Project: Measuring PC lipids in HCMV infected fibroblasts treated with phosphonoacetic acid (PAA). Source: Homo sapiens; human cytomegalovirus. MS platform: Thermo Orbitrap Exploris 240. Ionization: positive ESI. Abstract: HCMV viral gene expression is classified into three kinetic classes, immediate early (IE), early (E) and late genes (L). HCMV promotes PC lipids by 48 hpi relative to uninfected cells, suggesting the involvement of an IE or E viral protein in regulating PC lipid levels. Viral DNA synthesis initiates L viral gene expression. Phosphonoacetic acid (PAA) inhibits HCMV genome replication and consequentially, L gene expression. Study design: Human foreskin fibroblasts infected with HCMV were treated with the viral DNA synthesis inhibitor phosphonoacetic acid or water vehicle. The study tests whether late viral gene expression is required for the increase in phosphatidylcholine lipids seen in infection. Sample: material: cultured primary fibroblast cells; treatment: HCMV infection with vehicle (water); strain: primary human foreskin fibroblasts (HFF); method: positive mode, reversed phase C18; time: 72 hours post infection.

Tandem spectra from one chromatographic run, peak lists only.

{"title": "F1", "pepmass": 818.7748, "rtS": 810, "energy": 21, "MZ": [816.8545,756.5377,665.4545,611.1617,176.8406,89.0124], "I": [1000,843,907,896,818,923]}

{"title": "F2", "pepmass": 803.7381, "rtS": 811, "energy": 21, "MZ": [414.2692,413.2660,301.1402], "I": [93,1000,46]}

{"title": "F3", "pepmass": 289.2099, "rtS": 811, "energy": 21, "MZ": [160.1880,144.8485,91.0013,88.1121,54.9549], "I": [131,156,140,1000,130]}

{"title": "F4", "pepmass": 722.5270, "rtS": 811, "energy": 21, "MZ": [722.5263,712.8179,663.4545,607.3904,551.3271,507.4902,495.2650,402.3465,401.6859,292.0748,211.9825,169.0119,154.0889,133.8228], "I": [1000,23,278,320,172,26,94,31,28,24,25,28,25,24]}

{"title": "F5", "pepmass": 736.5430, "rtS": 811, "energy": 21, "MZ": [736.5435,663.4545,607.3913,551.3293,495.2664,310.2447,305.9369,225.0298,188.0804,161.9332], "I": [1000,100,116,64,44,28,31,28,28,27]}

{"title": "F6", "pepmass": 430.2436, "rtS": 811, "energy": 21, "MZ": [430.2433,176.9729,158.9640,146.0289,112.0589,85.0965,79.1019,64.9774,60.0809], "I": [745,47,1000,43,42,46,46,118,96]}

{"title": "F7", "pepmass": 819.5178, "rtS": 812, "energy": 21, "MZ": [669.1585,667.6046,559.9067,437.8585,431.1853,283.8954,255.1486,203.1663,176.8403,142.1894], "I": [890,771,900,792,730,741,813,875,910,1000]}

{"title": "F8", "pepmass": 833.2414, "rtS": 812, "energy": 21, "MZ": [833.2368,707.1729,446.8325,430.0872,388.7801,356.0709,355.0708,326.3137,308.1240,281.0513,221.0849,170.1905,158.8280,102.1277], "I": [1000,104,106,128,90,252,295,104,89,99,135,164,94,102]}

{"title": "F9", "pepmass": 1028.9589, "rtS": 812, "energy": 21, "MZ": [1028.9569,894.4364,654.5068,635.6805,448.3335,376.4272,284.1249,254.2481,184.7799,137.0224], "I": [1000,47,49,41,37,39,43,43,46,38]}

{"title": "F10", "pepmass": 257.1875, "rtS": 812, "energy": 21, "MZ": [257.1875,203.0850,196.0049,195.0123,63.9567,53.9057], "I": [1000,41,15,29,10,9]}

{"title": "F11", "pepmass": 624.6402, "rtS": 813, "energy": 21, "MZ": [566.5707,513.2561,447.9409,228.9916,162.8203,160.8907,144.9352,96.0847,88.1121,70.9497], "I": [257,356,172,163,146,150,155,151,1000,137]}

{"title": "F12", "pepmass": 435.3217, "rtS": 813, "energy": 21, "MZ": [435.3256,366.3203,329.0347,217.7876,194.2159], "I": [1000,385,367,317,353]}

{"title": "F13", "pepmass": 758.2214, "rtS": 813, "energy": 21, "MZ": [758.2213,503.1077,429.0878,415.0364,359.0278,355.0703,341.0178,299.0618,281.0515,239.0947,225.0433,221.0847,184.0737,149.0450], "I": [1000,100,127,138,130,104,69,319,212,43,37,89,71,79]}

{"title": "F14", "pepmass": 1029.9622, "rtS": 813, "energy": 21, "MZ": [1029.9642,971.1566,380.2846,304.1940], "I": [1000,65,54,56]}

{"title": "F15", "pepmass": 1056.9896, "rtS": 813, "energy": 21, "MZ": [1056.9940,1042.1727,665.0149,525.6592,343.9563,314.3913], "I": [1000,187,167,164,161,154]}

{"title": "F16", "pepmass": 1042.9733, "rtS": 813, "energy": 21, "MZ": [1042.9746,1022.8873,963.4704,712.4211,627.7388,459.9418,219.0531,145.1080,118.9839,118.9700], "I": [1000,96,82,80,79,83,76,76,85,89]}

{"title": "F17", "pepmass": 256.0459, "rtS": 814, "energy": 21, "MZ": [256.0461,194.0093,125.1073,88.0758], "I": [1000,625,81,79]}

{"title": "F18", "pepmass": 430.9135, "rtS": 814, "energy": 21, "MZ": [430.9147,202.0898,158.9640,64.9775,60.0808], "I": [173,47,1000,70,61]}

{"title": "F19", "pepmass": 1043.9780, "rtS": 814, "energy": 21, "MZ": [1043.9768,668.5092,498.8462,311.6526,285.5667,227.3601,168.6970,165.5198], "I": [1000,126,111,112,144,123,130,117]}

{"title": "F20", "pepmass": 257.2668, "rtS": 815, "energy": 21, "MZ": [257.2668,218.8259,196.0051,195.0123,145.9229,110.0920,109.0910], "I": [1000,9,21,15,8,10,7]}

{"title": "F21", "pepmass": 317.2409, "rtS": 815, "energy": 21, "MZ": [162.0955,102.1277], "I": [105,1000]}

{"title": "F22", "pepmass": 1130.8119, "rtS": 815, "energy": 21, "MZ": [1130.8160,1122.3092,429.0886,359.0286,357.0665,356.0710,355.0699,301.0591,300.0626,299.0619,281.0521,239.0953,225.0429,221.0850], "I": [1000,91,162,175,114,185,428,75,79,199,155,122,106,190]}

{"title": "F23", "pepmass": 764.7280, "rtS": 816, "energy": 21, "MZ": [102.1276], "I": [1000]}

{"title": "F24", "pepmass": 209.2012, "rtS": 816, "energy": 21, "MZ": [209.2010,167.0336,149.0233,127.1231], "I": [1000,6,46,5]}

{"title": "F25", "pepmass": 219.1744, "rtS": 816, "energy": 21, "MZ": [219.1742,209.9296,177.0908,164.8229,58.0422], "I": [1000,22,24,21,23]}

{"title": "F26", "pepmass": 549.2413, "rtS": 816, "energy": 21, "MZ": [413.2670,403.2603,280.0916,83.0391], "I": [1000,718,662,652]}

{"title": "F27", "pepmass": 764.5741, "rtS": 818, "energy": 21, "MZ": [764.5738,102.1276], "I": [376,1000]}

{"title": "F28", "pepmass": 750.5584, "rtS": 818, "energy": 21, "MZ": [750.5584,88.1120], "I": [583,1000]}

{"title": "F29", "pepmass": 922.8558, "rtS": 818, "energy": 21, "MZ": [922.8627,798.9550,651.1291,649.5926,624.5829,623.5753,622.2856,618.8644,556.5518,436.7653,399.7362,367.3358,281.9301,115.1153], "I": [421,70,67,488,93,1000,80,61,69,62,74,95,62,59]}

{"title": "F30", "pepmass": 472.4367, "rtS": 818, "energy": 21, "MZ": [425.4327,212.9102,190.9294,102.1278,78.9331], "I": [439,501,428,1000,404]}

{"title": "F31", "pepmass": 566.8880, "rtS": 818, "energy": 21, "MZ": [430.9135,370.2112,328.3405,327.3373,311.3152,310.3099,302.1069,300.3097,299.3059,283.2822,282.2980,282.2791,158.9641,74.0351], "I": [499,297,728,440,598,523,310,676,693,438,377,528,1000,278]}

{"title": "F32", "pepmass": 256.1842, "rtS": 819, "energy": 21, "MZ": [256.1841,194.0093,125.1073], "I": [1000,48,5]}

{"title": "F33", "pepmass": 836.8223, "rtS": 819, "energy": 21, "MZ": [836.8240,102.1277], "I": [50,1000]}

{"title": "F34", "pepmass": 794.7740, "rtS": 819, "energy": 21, "MZ": [794.7778,772.3188,417.3541,405.7711,349.1074,132.1383], "I": [1000,309,318,325,305,377]}

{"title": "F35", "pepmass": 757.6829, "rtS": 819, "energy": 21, "MZ": [757.6827,503.1057,429.0887,415.0353,389.3389,369.3527,359.0275,355.0695,341.0173,299.0618,281.0514,239.0947,225.0430,149.0448], "I": [1000,13,12,11,88,9,18,11,8,23,16,6,7,12]}

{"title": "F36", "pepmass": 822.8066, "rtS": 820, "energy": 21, "MZ": [88.1121], "I": [1000]}

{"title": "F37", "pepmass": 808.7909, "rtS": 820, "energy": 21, "MZ": [808.7937,640.0909,379.7861,177.1548,102.1278], "I": [1000,569,646,621,713]}

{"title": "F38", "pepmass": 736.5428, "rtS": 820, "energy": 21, "MZ": [736.5424,663.4528,607.3903,595.3381,572.3434,551.3286,448.4233,447.4185,431.4223,392.4648,270.7311,122.1385,81.0698], "I": [1000,124,101,32,26,65,34,38,27,25,27,29,51]}

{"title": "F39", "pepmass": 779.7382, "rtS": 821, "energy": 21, "MZ": [297.3063,190.1484,116.1433,116.1069], "I": [406,378,1000,505]}

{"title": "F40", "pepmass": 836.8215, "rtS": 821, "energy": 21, "MZ": [777.6960,603.3906,566.8879,441.7348,430.9149,226.2314,205.0320,203.0852,168.8816,158.9642,103.1311,102.1276], "I": [76,76,94,73,169,81,76,383,72,260,108,1000]}

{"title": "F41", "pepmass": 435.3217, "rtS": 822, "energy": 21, "MZ": [435.3253,183.4384,115.1842,93.9389,88.4732,78.4114,65.8044,58.2864,56.9687,53.3687], "I": [1000,313,307,284,261,297,250,265,342,276]}

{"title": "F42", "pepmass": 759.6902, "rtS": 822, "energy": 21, "MZ": [759.6896,504.1085,430.0888,416.0356,415.0370,390.3415,359.0280,356.0689,355.0708,300.0622,299.0626,221.0848,184.0733,149.0450], "I": [1000,43,43,33,55,36,33,54,45,58,75,47,53,36]}

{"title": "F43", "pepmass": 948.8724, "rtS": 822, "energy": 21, "MZ": [948.8778,650.5945,649.5915], "I": [333,52,1000]}

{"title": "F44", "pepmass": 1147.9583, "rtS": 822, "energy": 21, "MZ": [935.2603,413.2657,301.1404,202.0664], "I": [41,1000,46,55]}

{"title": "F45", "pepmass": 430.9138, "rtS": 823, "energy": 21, "MZ": [430.9146,158.9640,64.9775,60.0808], "I": [160,1000,121,75]}

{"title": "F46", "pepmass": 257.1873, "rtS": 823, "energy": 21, "MZ": [257.1876,196.0053,195.0119,187.1024,184.9536,149.0302,108.9456,98.0726,94.0226,70.0508,59.9774], "I": [1000,14,28,12,11,11,10,12,10,10,11]}

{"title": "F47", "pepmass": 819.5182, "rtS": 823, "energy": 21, "MZ": [482.1964,418.0201,379.9645,290.1064,245.8754,201.1042,93.9067], "I": [836,875,966,1000,886,922,793]}

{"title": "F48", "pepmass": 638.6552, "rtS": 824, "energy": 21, "MZ": [584.0945,561.9095,454.9177,243.0854,232.9415,104.1194,103.1312,102.1277,73.0803], "I": [90,95,91,74,76,91,151,1000,84]}

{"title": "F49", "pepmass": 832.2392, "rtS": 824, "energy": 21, "MZ": [832.2380,543.7101,415.0376,399.6821,359.0284,355.0697,299.0624,285.0101,281.0506,239.0957,221.0846,175.0043,140.9599,102.1275], "I": [1000,58,78,52,119,449,126,73,90,70,146,57,52,54]}

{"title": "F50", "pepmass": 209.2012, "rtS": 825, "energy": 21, "MZ": [209.2011,167.0339,149.0233], "I": [1000,7,41]}

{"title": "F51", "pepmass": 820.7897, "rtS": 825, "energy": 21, "MZ": [820.7901,806.0922,710.3319,264.1488,239.1874,225.0602,208.8904,168.9953,133.0856], "I": [1000,425,349,333,317,356,430,357,381]}

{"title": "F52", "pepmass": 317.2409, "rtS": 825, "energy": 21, "MZ": [248.1059,226.0295,203.0853,102.1277], "I": [98,99,634,1000]}

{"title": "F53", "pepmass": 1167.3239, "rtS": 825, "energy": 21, "MZ": [1167.3240,429.0890,371.0985,359.0273,357.0676,356.0717,355.0710,341.0183,299.0622,281.0513,239.0957,225.0432,223.0630,221.0847], "I": [1000,164,79,115,106,150,445,89,223,114,141,154,114,204]}

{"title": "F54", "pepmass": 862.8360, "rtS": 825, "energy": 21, "MZ": [200.2012,175.9088,153.0058,102.1277], "I": [194,42,44,1000]}

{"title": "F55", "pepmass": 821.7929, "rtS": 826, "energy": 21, "MZ": [821.7984,759.4547,685.4401,450.0269,413.2672,154.8713,147.8511,90.0832,88.1121], "I": [1000,645,684,518,699,530,520,516,605]}

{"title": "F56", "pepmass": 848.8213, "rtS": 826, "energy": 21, "MZ": [625.0377,594.9591,279.1199,240.0569,186.1855,122.1230,107.9059], "I": [351,305,283,286,1000,274,347]}

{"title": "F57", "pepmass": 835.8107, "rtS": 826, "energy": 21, "MZ": [835.8083,496.7307,368.9124,360.1713,356.0719,355.0715,172.1700,122.9363,116.1576], "I": [676,553,498,593,818,648,1000,546,468]}

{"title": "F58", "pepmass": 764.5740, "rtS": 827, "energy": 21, "MZ": [764.5740,102.1277], "I": [373,1000]}

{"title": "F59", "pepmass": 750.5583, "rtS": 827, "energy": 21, "MZ": [750.5584,88.1120], "I": [539,1000]}

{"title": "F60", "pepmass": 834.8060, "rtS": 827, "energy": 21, "MZ": [834.8113,747.4922,746.1847,715.4138,458.5398,358.7555,357.0669,356.0692,355.0701,330.2193,299.0630,281.0502,221.0854,172.1695], "I": [353,504,221,240,239,194,506,313,438,209,209,234,301,1000]}

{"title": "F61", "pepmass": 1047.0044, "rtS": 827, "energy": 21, "MZ": [1047.0046,734.6380,411.2082,169.2038], "I": [1000,47,44,40]}

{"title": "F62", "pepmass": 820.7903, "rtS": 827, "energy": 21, "MZ": [715.5453,438.5311,438.3533,413.2668,402.1912,196.1996,173.1403,121.9829,88.1123], "I": [572,509,519,563,567,517,513,490,1000]}

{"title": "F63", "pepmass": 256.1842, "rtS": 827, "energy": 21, "MZ": [256.1841,194.0093,125.1072,88.0757], "I": [1000,49,6,7]}

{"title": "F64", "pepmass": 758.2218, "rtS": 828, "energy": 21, "MZ": [758.2219,503.1087,429.0896,415.0361,359.0290,355.0699,341.0178,299.0618,281.0506,239.0951,225.0427,221.0843,184.0734,149.0449], "I": [1000,91,163,207,178,153,97,292,210,97,53,102,66,114]}

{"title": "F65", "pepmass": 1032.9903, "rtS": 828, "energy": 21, "MZ": [1032.9895,979.2863,733.0528,624.2123,615.0281,498.4171,483.2817,400.6616,397.3069,289.7697,222.1843], "I": [1000,71,78,76,64,64,75,69,65,72,69]}

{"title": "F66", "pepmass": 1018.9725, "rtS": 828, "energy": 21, "MZ": [1018.9776,993.8959,752.9525,356.4013,126.0621], "I": [1000,76,74,66,73]}

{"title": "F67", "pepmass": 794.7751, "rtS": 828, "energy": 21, "MZ": [603.3116,455.9801,332.9009,296.7222,228.2538,132.1381], "I": [340,358,368,384,367,1000]}

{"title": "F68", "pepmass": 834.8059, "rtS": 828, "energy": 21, "MZ": [755.2270,318.6793,246.4149,209.5938,151.7378,102.1278], "I": [476,488,514,468,509,1000]}

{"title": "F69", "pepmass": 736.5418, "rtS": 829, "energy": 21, "MZ": [736.5427,663.4526,607.3914,551.3280,495.2625,415.3592,383.1216,342.8748,270.7397,232.7576,108.0651,100.0088], "I": [1000,149,119,83,47,28,31,30,32,28,30,28]}

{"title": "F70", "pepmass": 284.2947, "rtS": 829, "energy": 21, "MZ": [284.2947,284.0562], "I": [1000,17]}

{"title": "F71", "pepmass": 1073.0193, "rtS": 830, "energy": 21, "MZ": [1073.0194,666.3427,309.0107,180.9952], "I": [1000,38,35,40]}

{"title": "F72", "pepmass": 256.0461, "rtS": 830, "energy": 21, "MZ": [256.0460,194.0093,125.1074,88.0756], "I": [1000,629,74,95]}

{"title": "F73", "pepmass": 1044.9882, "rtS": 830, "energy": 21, "MZ": [1044.9900,792.0210,746.6900,736.8542,598.2910,304.8855,144.8186], "I": [1000,41,41,42,42,41,44]}

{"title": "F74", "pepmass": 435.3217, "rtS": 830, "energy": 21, "MZ": [435.3254,367.1108,350.2133,202.0897,186.2209,162.1651,148.9970,75.9972,54.9418], "I": [1000,255,296,507,254,247,272,256,305]}

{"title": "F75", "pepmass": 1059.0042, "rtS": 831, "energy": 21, "MZ": [1006.6452,442.1719,221.9854,114.0628], "I": [905,1000,841,989]}

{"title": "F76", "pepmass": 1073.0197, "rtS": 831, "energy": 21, "MZ": [1035.6929,926.9116,685.4349,135.0621,120.0970], "I": [333,274,1000,270,266]}

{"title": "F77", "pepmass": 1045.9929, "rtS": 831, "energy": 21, "MZ": [1045.9902,651.1092,480.9516,237.0284,170.8623], "I": [1000,53,57,54,52]}

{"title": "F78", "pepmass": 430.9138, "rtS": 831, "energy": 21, "MZ": [430.9131,203.0861,158.9640,98.9842,64.9775,60.0808], "I": [179,150,1000,40,81,85]}

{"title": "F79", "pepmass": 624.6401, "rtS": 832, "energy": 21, "MZ": [624.6337,569.3176,565.5658,537.5322,340.3597,295.1027,282.2793,228.8264,225.0428,221.0848,137.0731,127.8540,88.1120,87.9561], "I": [526,83,88,102,68,84,75,60,78,85,64,67,1000,63]}

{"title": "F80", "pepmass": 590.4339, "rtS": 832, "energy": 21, "MZ": [590.4315,225.2352,200.1814,102.1277], "I": [381,249,212,1000]}

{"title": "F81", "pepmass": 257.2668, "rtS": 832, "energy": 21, "MZ": [257.2670,201.0698,196.0055,195.0125,194.0088,104.0121,65.9177,59.9292], "I": [1000,9,11,26,9,9,8,8]}

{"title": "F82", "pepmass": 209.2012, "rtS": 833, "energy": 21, "MZ": [209.2011,149.0233], "I": [1000,42]}

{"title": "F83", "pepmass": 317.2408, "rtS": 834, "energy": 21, "MZ": [299.1630,130.9796,102.1277], "I": [131,113,1000]}

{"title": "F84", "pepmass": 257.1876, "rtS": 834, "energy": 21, "MZ": [257.1875,196.0052,195.0127,194.0089], "I": [1000,12,33,12]}

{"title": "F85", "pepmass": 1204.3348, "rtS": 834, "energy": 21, "MZ": [1204.3356,431.0885,429.0902,359.0281,357.0667,356.0706,355.0704,299.0614,295.1033,281.0511,239.0956,225.0416,222.0849,221.0847], "I": [1000,69,104,67,126,171,426,223,165,105,158,122,72,170]}

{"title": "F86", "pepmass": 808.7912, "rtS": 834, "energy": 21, "MZ": [542.2633,494.4801,456.9017,213.1500,184.8648], "I": [895,1000,854,979,849]}

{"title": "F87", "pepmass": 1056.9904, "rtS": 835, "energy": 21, "MZ": [1056.9900,1005.1678,947.2880,707.3912,476.3079,257.3152,225.8761], "I": [1000,55,43,46,43,41,43]}

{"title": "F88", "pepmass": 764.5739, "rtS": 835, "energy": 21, "MZ": [764.5735,102.1276], "I": [376,1000]}

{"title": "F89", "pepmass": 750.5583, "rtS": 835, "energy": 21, "MZ": [750.5583,88.1120], "I": [571,1000]}

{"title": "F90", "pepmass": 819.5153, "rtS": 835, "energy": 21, "MZ": [625.0705,481.9992,416.8260,414.6592,236.0522,143.0907,124.9751], "I": [1000,861,808,768,872,856,921]}

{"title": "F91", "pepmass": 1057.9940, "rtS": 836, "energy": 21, "MZ": [1057.9927,832.3998,579.2141,228.8227,219.0727,203.8697,177.7973,159.9735], "I": [1000,67,71,83,59,62,60,58]}
